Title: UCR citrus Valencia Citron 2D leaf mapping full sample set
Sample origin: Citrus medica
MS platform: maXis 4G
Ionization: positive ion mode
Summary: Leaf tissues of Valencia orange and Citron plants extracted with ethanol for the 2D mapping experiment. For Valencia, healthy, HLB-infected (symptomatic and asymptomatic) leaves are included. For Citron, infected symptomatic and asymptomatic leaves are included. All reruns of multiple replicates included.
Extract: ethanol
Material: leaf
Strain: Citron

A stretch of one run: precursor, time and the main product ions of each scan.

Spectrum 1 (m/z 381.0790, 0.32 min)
85.0278|8.8%, 112.0755|8.0%, 116.0817|9.0%, 129.0513|10.7%, 148.0622|7.8%, 215.0036|8.8%, 219.2632|8.0%, 273.0727|8.8%, 358.8672|8.0%, 381.0818|100.0%

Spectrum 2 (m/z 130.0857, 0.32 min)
83.0876|5.6%, 84.0449|14.8%, 84.0800|23.1%, 86.0967|6.7%, 130.0842|100.0%

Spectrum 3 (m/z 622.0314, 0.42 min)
120.0167|13.4%, 226.9695|8.9%, 302.8815|14.9%, 327.9634|10.0%, 352.9258|10.8%, 391.9713|11.5%, 413.8865|13.4%, 415.9188|7.8%, 478.9833|7.8%, 622.0276|100.0%

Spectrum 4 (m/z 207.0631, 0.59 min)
101.0212|14.7%, 128.9477|15.5%, 132.9635|12.5%, 143.0345|22.0%, 152.0778|12.5%, 164.0437|19.0%, 171.0386|12.9%, 175.0640|21.1%, 179.0025|12.5%, 207.0665|100.0%

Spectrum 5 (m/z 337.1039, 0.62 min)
81.0355|13.8%, 169.1936|11.6%, 235.0304|13.0%, 239.9743|12.5%, 258.9828|16.5%, 275.9221|20.1%, 276.9763|11.6%, 300.0787|13.4%, 335.0923|12.1%, 337.1028|100.0%

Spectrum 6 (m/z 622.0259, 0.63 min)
88.0398|18.2%, 270.9183|16.8%, 274.9942|12.3%, 298.8738|13.2%, 373.0361|12.3%, 399.0277|16.4%, 421.0301|15.9%, 513.5334|12.7%, 576.5328|15.0%, 622.0271|100.0%

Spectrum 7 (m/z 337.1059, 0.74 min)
132.9536|11.4%, 243.0286|23.7%, 251.0666|14.5%, 279.0397|10.5%, 308.0823|16.2%, 321.9622|13.6%, 330.7971|10.5%, 333.0998|16.7%, 335.0196|20.6%, 337.1063|100.0%

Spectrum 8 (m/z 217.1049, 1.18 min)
86.0909|10.7%, 131.9735|19.9%, 147.0441|13.1%, 175.9641|11.7%, 177.0195|13.1%, 185.9829|14.6%, 187.0234|15.5%, 194.0844|16.0%, 202.0201|18.0%, 217.1046|100.0%

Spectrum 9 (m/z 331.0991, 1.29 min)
149.0625|17.0%, 153.0531|14.8%, 194.0131|11.3%, 227.0509|7.8%, 265.0663|14.3%, 270.0750|9.1%, 287.1084|17.8%, 288.8954|8.7%, 324.8735|9.1%, 331.0975|100.0%

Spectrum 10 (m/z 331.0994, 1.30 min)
91.0527|6.2%, 121.0258|9.9%, 158.0744|6.6%, 163.0167|6.9%, 197.0329|7.9%, 217.8810|6.6%, 242.1599|6.9%, 287.1245|10.5%, 291.0391|6.6%, 331.1002|100.0%

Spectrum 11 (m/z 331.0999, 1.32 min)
105.0033|3.4%, 147.0438|4.7%, 149.0599|9.3%, 183.0928|4.9%, 261.0581|4.0%, 287.1076|10.1%, 301.0948|4.5%, 315.1534|3.4%, 329.2034|5.1%, 331.0979|100.0%

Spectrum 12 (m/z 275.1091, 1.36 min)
84.0826|5.2%, 136.0596|4.9%, 147.0485|23.5%, 185.0050|5.5%, 209.0170|4.9%, 217.1022|6.1%, 243.0240|5.1%, 249.0674|6.9%, 261.1228|5.2%, 275.1092|100.0%

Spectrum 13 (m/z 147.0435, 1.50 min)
91.0525|10.3%, 119.0500|23.8%, 123.9647|6.1%, 128.0479|9.6%, 147.0452|100.0%

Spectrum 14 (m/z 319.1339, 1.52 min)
146.8920|12.6%, 147.0431|10.8%, 176.9757|9.0%, 177.0683|11.7%, 188.9499|11.3%, 218.0345|13.1%, 252.0229|10.4%, 302.1107|9.0%, 317.1190|11.3%, 319.1342|100.0%

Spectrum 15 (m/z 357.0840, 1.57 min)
85.0264|13.2%, 91.0555|17.6%, 101.0593|7.0%, 119.0482|16.8%, 147.0449|100.0%, 148.0467|25.6%, 171.0866|10.3%, 187.9721|8.8%, 193.0805|9.9%, 241.1190|6.6%

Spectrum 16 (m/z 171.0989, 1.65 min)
80.0664|9.3%, 113.9601|7.1%, 124.0813|5.1%, 147.0120|7.6%, 148.0205|6.2%, 171.0990|100.0%

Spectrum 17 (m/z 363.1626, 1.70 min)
113.0942|5.6%, 177.0512|7.3%, 207.0383|7.9%, 207.0984|6.7%, 292.0341|5.0%, 292.9113|6.4%, 304.1222|7.6%, 305.1590|10.5%, 323.9049|5.0%, 363.1615|100.0%

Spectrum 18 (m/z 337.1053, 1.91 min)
99.0789|9.0%, 147.0500|10.0%, 163.0369|26.6%, 213.1151|9.3%, 235.0564|15.9%, 250.1465|10.0%, 251.0414|9.0%, 295.0535|10.3%, 327.0620|9.3%, 337.1019|100.0%

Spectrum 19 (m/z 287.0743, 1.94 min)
118.0644|15.0%, 161.1030|17.8%, 163.0767|16.4%, 165.0618|15.9%, 175.0210|15.4%, 223.0429|14.5%, 233.0537|15.9%, 256.8784|18.7%, 273.0978|16.8%, 287.0736|100.0%

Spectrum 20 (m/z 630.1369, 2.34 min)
85.0255|38.0%, 225.1606|35.4%, 303.0474|69.6%, 325.0272|48.1%, 331.0976|100.0%, 340.9856|49.4%, 377.0157|39.2%, 401.1938|40.5%, 503.0357|62.0%, 542.1340|39.2%

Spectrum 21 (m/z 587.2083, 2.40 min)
220.9088|11.9%, 236.1588|12.8%, 267.8752|14.2%, 361.0486|12.3%, 415.1857|15.5%, 420.9903|11.9%, 501.1795|13.7%, 543.2275|16.0%, 569.2148|13.2%, 587.2072|100.0%

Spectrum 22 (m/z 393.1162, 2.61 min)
98.9716|11.2%, 199.0246|7.4%, 307.1068|13.3%, 349.0998|8.8%, 349.1233|7.7%, 349.1764|14.7%, 374.1521|8.8%, 391.0568|13.0%, 391.1632|16.1%, 393.1147|100.0%

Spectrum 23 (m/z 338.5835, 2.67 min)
87.0421|51.1%, 103.0451|40.0%, 115.0418|53.3%, 170.9976|40.0%, 193.0592|46.6%, 249.1320|73.3%, 271.0523|100.0%, 276.9919|68.9%, 277.0903|42.2%, 337.0666|46.6%

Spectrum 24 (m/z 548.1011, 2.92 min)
119.0451|13.8%, 147.0431|100.0%, 148.0455|25.3%, 170.9932|14.1%, 189.0068|9.9%, 239.0149|7.8%, 281.0089|9.1%, 299.0414|8.6%, 337.0623|10.7%, 433.0269|12.2%

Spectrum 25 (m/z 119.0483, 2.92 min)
91.0536|23.0%, 119.0486|100.0%

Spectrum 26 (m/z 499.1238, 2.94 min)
119.0515|5.4%, 147.0428|100.0%, 148.0460|15.6%, 293.0798|15.4%, 294.0810|7.8%, 319.0451|4.3%

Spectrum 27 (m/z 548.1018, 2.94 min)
119.0415|21.0%, 147.0427|100.0%, 148.0481|19.5%, 201.0051|17.4%, 237.0272|14.1%, 327.2801|8.4%, 333.0313|9.6%, 337.0687|10.5%, 377.0188|20.1%, 379.0539|10.2%

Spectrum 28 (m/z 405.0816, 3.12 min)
86.0899|12.2%, 145.0262|47.9%, 147.0447|16.5%, 177.0549|59.2%, 199.0073|12.2%, 199.0361|16.1%, 229.0313|100.0%, 230.0359|15.3%, 272.1295|12.2%, 338.0658|11.8%

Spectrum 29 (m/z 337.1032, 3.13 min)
176.0203|8.3%, 177.0535|16.9%, 213.0674|9.6%, 219.0152|9.3%, 236.0681|8.9%, 244.0749|9.9%, 275.0725|9.3%, 312.0998|10.6%, 331.1131|9.6%, 337.1033|100.0%

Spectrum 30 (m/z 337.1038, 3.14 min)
135.1010|12.0%, 177.0522|11.6%, 179.0673|13.2%, 200.0309|11.6%, 206.0438|11.2%, 218.9508|12.0%, 230.0515|13.2%, 233.9636|15.6%, 256.0774|16.0%, 337.1070|100.0%

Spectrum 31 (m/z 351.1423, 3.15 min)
119.0488|7.2%, 147.0429|15.8%, 169.0879|7.7%, 226.9295|5.4%, 247.1301|100.0%, 262.1111|6.4%, 301.0792|5.4%, 309.2583|8.4%, 328.0715|5.4%, 351.1444|76.7%

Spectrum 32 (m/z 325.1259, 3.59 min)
173.0046|6.4%, 244.9935|6.8%, 247.1447|9.3%, 250.1013|10.6%, 253.1286|8.0%, 266.0542|6.8%, 292.1452|8.9%, 301.9557|7.6%, 323.1455|13.1%, 325.1243|100.0%

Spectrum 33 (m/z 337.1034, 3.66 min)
155.0095|8.6%, 181.0465|8.6%, 197.1316|7.9%, 217.0254|10.2%, 239.0960|10.2%, 271.0766|10.2%, 297.0373|9.8%, 321.1207|11.1%, 322.2202|13.0%, 337.1031|100.0%

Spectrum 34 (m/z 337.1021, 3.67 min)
120.0921|12.2%, 195.1406|12.6%, 215.9860|15.4%, 219.1348|11.8%, 236.8837|10.2%, 243.0581|10.2%, 270.0333|11.4%, 285.0215|11.8%, 335.1417|13.4%, 337.1045|100.0%

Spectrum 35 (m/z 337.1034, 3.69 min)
120.9638|13.4%, 147.0451|21.4%, 190.9505|13.0%, 191.0211|13.8%, 203.1660|19.6%, 238.9454|18.8%, 261.1209|13.8%, 299.0177|15.6%, 299.1308|13.4%, 337.1019|100.0%

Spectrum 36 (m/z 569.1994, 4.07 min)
155.1267|13.3%, 269.1154|7.5%, 367.1618|7.8%, 373.1487|8.8%, 401.2110|15.0%, 436.1336|7.8%, 453.0111|11.9%, 465.1886|9.5%, 507.6623|13.9%, 569.2036|100.0%

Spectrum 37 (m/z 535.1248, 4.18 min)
178.0642|23.9%, 206.0575|22.5%, 208.0559|16.5%, 237.0393|17.4%, 244.0523|77.5%, 253.0570|89.0%, 254.0581|16.5%, 338.0744|100.0%, 347.0814|49.5%, 432.0893|26.1%

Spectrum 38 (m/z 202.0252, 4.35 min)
118.0416|19.8%, 148.1012|10.3%, 174.0281|42.2%, 175.0262|7.3%, 177.9710|13.4%, 202.0264|100.0%

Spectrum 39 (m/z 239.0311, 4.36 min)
226.9324|9.3%, 239.0285|100.0%

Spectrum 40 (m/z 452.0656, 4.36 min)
174.0308|8.0%, 202.0261|7.2%, 217.0481|72.8%, 218.0520|25.9%, 239.0313|100.0%, 240.0358|10.0%, 254.0315|5.9%, 257.0428|19.3%, 263.0400|13.9%, 353.0435|13.0%

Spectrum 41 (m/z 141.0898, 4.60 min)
79.0523|7.8%, 81.0697|41.5%, 109.0642|81.8%, 127.0776|6.6%, 141.0904|100.0%

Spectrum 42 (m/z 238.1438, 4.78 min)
109.0424|10.2%, 136.1085|13.9%, 157.0179|9.2%, 176.0263|8.1%, 178.1196|47.5%, 179.1284|12.5%, 196.9526|10.2%, 228.0164|8.8%, 230.8569|9.8%, 238.1457|100.0%

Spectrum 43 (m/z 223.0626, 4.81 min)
121.1062|10.4%, 143.0004|12.4%, 163.0881|14.5%, 173.9850|16.6%, 190.9997|9.3%, 196.9979|9.3%, 200.0002|13.0%, 209.0134|27.5%, 210.0098|9.3%, 223.0624|100.0%

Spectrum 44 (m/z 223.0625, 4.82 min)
139.9630|14.2%, 151.0013|13.1%, 156.0061|8.5%, 194.9972|13.1%, 207.0289|22.2%, 210.0155|9.1%, 223.0603|100.0%

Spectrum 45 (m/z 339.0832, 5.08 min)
185.9987|5.7%, 195.0782|4.1%, 230.0798|4.7%, 237.0854|4.1%, 254.0223|34.8%, 256.0214|4.5%, 272.0284|4.5%, 285.0642|4.5%, 337.0964|16.7%, 339.0870|100.0%

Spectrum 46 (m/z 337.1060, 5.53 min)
138.0460|20.5%, 149.0813|13.2%, 209.9989|13.2%, 245.9081|12.7%, 251.1164|13.7%, 278.1337|13.2%, 296.8917|13.2%, 304.9572|12.7%, 330.6836|14.6%, 337.1058|100.0%

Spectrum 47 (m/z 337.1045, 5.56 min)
125.0205|16.0%, 191.0245|14.1%, 202.0998|15.1%, 208.9981|16.0%, 211.0624|11.7%, 220.0258|12.1%, 272.9204|12.1%, 273.9266|11.7%, 283.0854|16.5%, 337.1040|100.0%

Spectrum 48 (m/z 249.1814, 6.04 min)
128.9850|8.6%, 164.1140|8.3%, 208.0087|7.8%, 216.9349|8.6%, 218.9528|7.6%, 223.0735|8.8%, 228.9553|8.3%, 233.0470|7.6%, 234.0317|9.6%, 249.1839|100.0%

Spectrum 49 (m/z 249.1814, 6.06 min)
98.9864|8.4%, 127.1110|7.6%, 135.0577|8.1%, 167.1016|8.4%, 172.0311|8.4%, 191.0235|8.1%, 217.0367|7.6%, 231.9999|10.6%, 237.1423|8.1%, 249.1835|100.0%

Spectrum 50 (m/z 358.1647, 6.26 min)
131.0026|2.9%, 147.0401|2.4%, 149.0216|2.2%, 156.0355|6.0%, 158.9967|2.5%, 228.0573|4.4%, 237.0604|2.1%, 277.1420|10.4%, 311.0616|1.8%, 358.1633|100.0%

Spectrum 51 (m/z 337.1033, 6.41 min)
207.0186|8.3%, 227.0520|6.8%, 275.8508|10.1%, 285.0070|6.1%, 335.2048|7.9%, 335.2619|16.2%, 337.1005|100.0%

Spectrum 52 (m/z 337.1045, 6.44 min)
141.0317|2.7%, 173.0088|2.7%, 203.8786|2.7%, 210.0444|2.3%, 228.1186|2.5%, 293.0511|3.2%, 306.0140|2.3%, 329.1993|2.5%, 335.2578|5.5%, 337.1060|100.0%

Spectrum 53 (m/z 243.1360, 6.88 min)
119.0022|10.2%, 131.9697|9.6%, 156.0365|12.1%, 165.0025|11.5%, 204.9663|9.6%, 206.9842|11.2%, 209.1214|9.6%, 221.1473|11.5%, 228.1601|10.6%, 243.1365|100.0%

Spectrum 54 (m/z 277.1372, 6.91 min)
109.0999|6.7%, 121.1012|7.1%, 131.0007|15.8%, 147.0305|4.9%, 149.0107|11.7%, 156.0332|34.5%, 161.0112|5.2%, 191.0186|11.6%, 191.1508|4.9%, 277.1375|100.0%

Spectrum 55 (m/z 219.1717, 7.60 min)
98.9757|10.1%, 116.9895|9.4%, 153.0327|10.5%, 187.1436|11.5%, 190.0705|11.9%, 191.9853|9.8%, 196.0913|9.8%, 201.1056|11.2%, 203.1108|9.8%, 219.1730|100.0%

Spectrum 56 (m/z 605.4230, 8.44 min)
156.9812|5.4%, 337.1197|4.8%, 366.8241|4.2%, 494.6758|4.2%, 521.7569|5.2%, 533.9804|6.0%, 553.0938|5.2%, 593.1596|4.8%, 601.4941|3.9%, 605.4278|100.0%

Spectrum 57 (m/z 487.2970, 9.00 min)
263.0499|21.3%, 265.0499|9.9%, 292.9796|7.8%, 319.0892|10.8%, 337.7130|8.4%, 359.1562|8.7%, 375.1731|100.0%, 377.1753|8.1%, 394.9641|8.1%, 431.2341|46.7%

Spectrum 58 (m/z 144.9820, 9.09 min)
121.9657|100.0%, 122.9681|4.8%, 123.9615|11.6%, 124.0706|5.5%, 144.9827|69.2%

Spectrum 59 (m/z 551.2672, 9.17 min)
394.2202|3.0%, 405.2147|3.1%, 435.2181|13.6%, 460.2295|3.5%, 461.2307|3.9%, 526.5153|3.1%, 533.2481|3.8%, 534.2595|5.3%, 549.2454|4.3%, 551.2673|100.0%

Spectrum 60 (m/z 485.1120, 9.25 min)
201.0544|7.6%, 215.0514|7.6%, 224.0620|11.6%, 226.8854|18.8%, 266.9865|8.5%, 382.1295|8.9%, 382.8950|8.9%, 432.0046|13.4%, 483.2407|8.5%, 485.1167|100.0%

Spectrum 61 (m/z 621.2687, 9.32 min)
417.1672|5.2%, 418.1761|7.2%, 433.1978|5.5%, 474.1970|5.0%, 475.2190|6.6%, 521.2533|7.5%, 547.2360|11.3%, 549.2474|6.6%, 593.2811|8.4%, 621.2725|100.0%

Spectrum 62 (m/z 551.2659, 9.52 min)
141.9598|3.5%, 417.1986|4.6%, 433.7618|3.7%, 460.2393|8.2%, 469.9078|4.4%, 478.2744|3.7%, 522.2315|5.7%, 533.2516|21.9%, 538.0007|4.2%, 551.2662|100.0%

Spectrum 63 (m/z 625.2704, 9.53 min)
117.0795|9.3%, 217.0847|10.2%, 241.2726|8.2%, 241.9492|8.2%, 286.2793|15.2%, 405.1959|9.0%, 493.2671|13.4%, 538.2581|15.2%, 540.0044|9.3%, 625.2662|100.0%

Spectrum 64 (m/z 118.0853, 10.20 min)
76.9299|14.8%, 118.0853|100.0%

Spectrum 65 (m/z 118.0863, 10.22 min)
117.9581|13.0%, 118.0856|100.0%

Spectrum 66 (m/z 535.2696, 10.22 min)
365.1734|5.7%, 389.1779|6.5%, 405.2130|9.5%, 419.2185|8.9%, 433.2002|13.8%, 434.2475|7.6%, 435.2531|14.6%, 447.2144|12.2%, 464.2994|6.4%, 535.2711|100.0%

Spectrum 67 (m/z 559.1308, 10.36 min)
219.0605|8.2%, 225.0566|8.2%, 226.2374|7.5%, 251.0885|6.7%, 286.0123|10.1%, 299.0821|9.7%, 447.1258|14.9%, 519.0493|10.4%, 520.0383|7.1%, 559.1340|100.0%

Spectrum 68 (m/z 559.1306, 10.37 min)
227.0347|4.4%, 298.0801|3.0%, 299.0742|3.3%, 371.1015|4.0%, 373.0981|7.7%, 388.0626|4.5%, 402.1582|4.8%, 502.7805|3.0%, 557.2901|3.9%, 559.1296|100.0%

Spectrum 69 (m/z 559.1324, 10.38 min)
205.9913|7.6%, 268.9937|7.9%, 299.0601|14.6%, 324.9793|8.2%, 341.1724|7.6%, 372.0981|7.9%, 404.7822|7.0%, 494.9745|9.1%, 556.2676|7.3%, 559.1340|100.0%

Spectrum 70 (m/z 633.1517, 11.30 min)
223.0646|7.0%, 225.0433|2.1%, 250.9909|2.0%, 285.0037|2.8%, 371.1192|2.9%, 373.0964|7.5%, 374.1073|2.3%, 431.0813|3.4%, 631.4402|2.5%, 633.1531|100.0%

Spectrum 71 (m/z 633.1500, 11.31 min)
213.0954|3.9%, 224.0637|3.9%, 225.0658|3.7%, 269.9753|4.8%, 357.0698|6.0%, 372.1041|10.5%, 373.1057|10.0%, 374.1064|3.9%, 375.0945|5.5%, 633.1498|100.0%

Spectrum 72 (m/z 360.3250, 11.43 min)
84.0860|8.9%, 85.1001|8.9%, 123.0413|9.3%, 125.0772|7.6%, 139.1093|7.9%, 200.9698|9.3%, 240.2380|10.7%, 338.3374|11.0%, 339.8933|7.6%, 360.3266|100.0%

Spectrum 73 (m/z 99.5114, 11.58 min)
79.0010|50.0%, 97.0032|96.3%, 98.0069|100.0%

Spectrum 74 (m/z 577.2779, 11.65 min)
404.2256|14.1%, 433.2036|15.8%, 476.2078|17.5%, 488.2069|28.2%, 503.2458|41.0%, 504.2424|25.2%, 549.2889|100.0%, 550.2852|46.6%, 551.2842|16.2%, 577.2730|73.1%

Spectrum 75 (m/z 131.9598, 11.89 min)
103.9534|8.2%, 109.9492|5.7%, 121.9655|100.0%

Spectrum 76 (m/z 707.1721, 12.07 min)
224.0691|6.9%, 227.0419|6.3%, 285.0199|5.6%, 299.0622|4.7%, 300.8953|4.7%, 356.0810|13.4%, 359.9901|6.0%, 438.8331|4.7%, 590.8941|4.8%, 707.1693|100.0%

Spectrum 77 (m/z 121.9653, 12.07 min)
102.9557|6.8%, 108.9412|10.3%, 117.9877|3.2%, 121.9654|100.0%

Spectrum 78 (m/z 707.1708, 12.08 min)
225.0465|9.7%, 297.0809|4.4%, 299.0591|11.8%, 300.0635|9.3%, 371.1021|9.7%, 423.7314|4.4%, 431.0993|3.8%, 432.0896|8.7%, 447.1164|9.2%, 707.1704|100.0%

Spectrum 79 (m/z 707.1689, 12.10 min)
197.9720|6.8%, 285.1293|8.4%, 316.0908|6.2%, 367.8296|7.8%, 368.7935|5.9%, 434.1122|8.1%, 563.3889|11.5%, 616.6693|6.5%, 663.0334|6.8%, 707.1678|100.0%

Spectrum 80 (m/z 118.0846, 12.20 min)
76.9303|8.7%, 94.9426|31.0%, 118.0848|100.0%

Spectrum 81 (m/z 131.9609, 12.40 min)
78.9974|14.5%, 121.9659|100.0%, 131.9598|9.6%

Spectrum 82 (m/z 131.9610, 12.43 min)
100.0070|10.4%, 117.9613|10.0%, 121.9640|100.0%

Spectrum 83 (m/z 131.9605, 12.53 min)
86.0998|7.4%, 121.9654|100.0%, 123.9728|7.7%, 131.9583|12.2%

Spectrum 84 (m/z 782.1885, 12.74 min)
221.1193|7.6%, 271.9865|6.9%, 283.0448|9.9%, 356.0688|9.6%, 372.0981|14.1%, 373.1064|6.7%, 431.0750|6.7%, 446.1349|12.1%, 779.5079|14.8%, 782.1863|100.0%

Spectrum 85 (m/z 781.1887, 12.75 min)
225.0556|4.8%, 229.1440|4.3%, 299.0639|4.2%, 371.1056|5.8%, 372.1086|5.7%, 373.0950|4.9%, 445.1259|4.3%, 446.1263|6.3%, 779.4851|4.6%, 781.1873|100.0%

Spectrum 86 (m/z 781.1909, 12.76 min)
167.0513|4.4%, 299.0699|7.0%, 355.0672|6.6%, 360.0241|3.7%, 371.1009|4.0%, 372.1112|5.9%, 373.0998|5.1%, 430.0832|3.3%, 447.1202|3.9%, 781.1940|100.0%

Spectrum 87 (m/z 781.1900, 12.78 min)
300.0607|8.0%, 355.0704|12.8%, 356.0828|5.6%, 357.0904|6.4%, 371.1075|16.2%, 372.0956|6.7%, 373.0983|6.9%, 447.1306|6.0%, 694.3729|5.8%, 781.1937|100.0%

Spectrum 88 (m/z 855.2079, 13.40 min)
285.0096|15.6%, 299.0604|19.4%, 300.0654|10.5%, 355.0677|13.3%, 356.0702|14.1%, 371.1029|48.8%, 372.1050|22.9%, 374.1006|11.0%, 430.0816|10.6%, 855.2088|100.0%

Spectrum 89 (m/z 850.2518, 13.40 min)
223.0617|35.8%, 225.0439|51.4%, 286.0083|31.6%, 299.0602|81.9%, 355.0745|96.5%, 359.0283|54.9%, 371.1022|100.0%, 372.1015|74.3%, 445.1205|45.5%, 446.1279|25.7%

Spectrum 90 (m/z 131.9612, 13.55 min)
114.0516|6.5%, 120.0409|4.7%, 121.9659|100.0%, 131.9573|14.7%

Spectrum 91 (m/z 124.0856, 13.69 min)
84.0433|0.8%, 124.0854|100.0%

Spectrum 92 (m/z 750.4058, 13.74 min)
487.1824|4.2%, 693.3468|7.5%, 694.3645|4.1%, 709.3795|100.0%, 710.3832|38.5%, 711.3777|32.6%, 712.3833|15.1%

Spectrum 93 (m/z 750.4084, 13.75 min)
331.1436|4.6%, 693.3492|11.0%, 694.3568|5.4%, 695.3445|4.5%, 709.3789|100.0%, 710.3831|45.5%, 711.3782|46.2%, 712.3798|19.3%

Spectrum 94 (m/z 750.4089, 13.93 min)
191.1416|9.3%, 219.0933|8.6%, 333.0639|8.9%, 523.2062|7.7%, 696.3854|7.9%, 709.2792|8.1%, 709.3821|100.0%, 710.3756|45.9%, 711.3807|60.9%, 712.3808|11.6%

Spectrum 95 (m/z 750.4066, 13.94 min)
220.0938|7.7%, 344.8516|10.0%, 471.1445|8.2%, 693.3508|28.3%, 695.3570|14.4%, 696.3625|9.5%, 709.3697|100.0%, 710.3778|60.6%, 711.3736|57.6%, 712.3885|39.8%

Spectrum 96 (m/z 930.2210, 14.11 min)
167.0525|17.2%, 283.0366|22.5%, 301.0620|18.4%, 357.0685|15.0%, 359.0297|15.3%, 373.1057|20.0%, 429.0896|16.6%, 431.0827|13.1%, 445.1160|19.7%, 930.2325|100.0%

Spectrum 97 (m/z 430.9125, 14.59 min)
90.9748|15.3%, 108.9894|4.3%, 138.9927|6.5%, 158.9573|14.9%, 184.8888|5.4%, 226.9497|100.0%, 227.9485|9.3%, 294.9488|4.5%, 362.9230|12.3%, 364.9792|5.6%

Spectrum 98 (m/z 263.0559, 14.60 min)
121.9642|21.3%, 123.9623|16.3%, 128.9530|8.6%, 144.9822|53.3%, 179.0004|12.7%, 181.0037|100.0%, 182.9982|21.6%, 190.9946|11.8%, 204.0196|62.4%, 263.0556|12.4%

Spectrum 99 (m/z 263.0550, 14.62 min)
121.9629|11.4%, 139.9730|16.4%, 144.9813|68.9%, 146.9819|37.8%, 181.0018|100.0%, 182.9994|11.7%, 190.9947|20.1%, 204.0160|16.1%, 206.0182|17.1%, 224.0237|17.4%

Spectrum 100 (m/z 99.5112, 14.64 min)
74.9357|4.4%, 78.9949|4.1%, 86.9968|7.9%, 88.0031|18.7%, 89.0045|18.5%, 97.0081|100.0%, 98.0071|16.4%
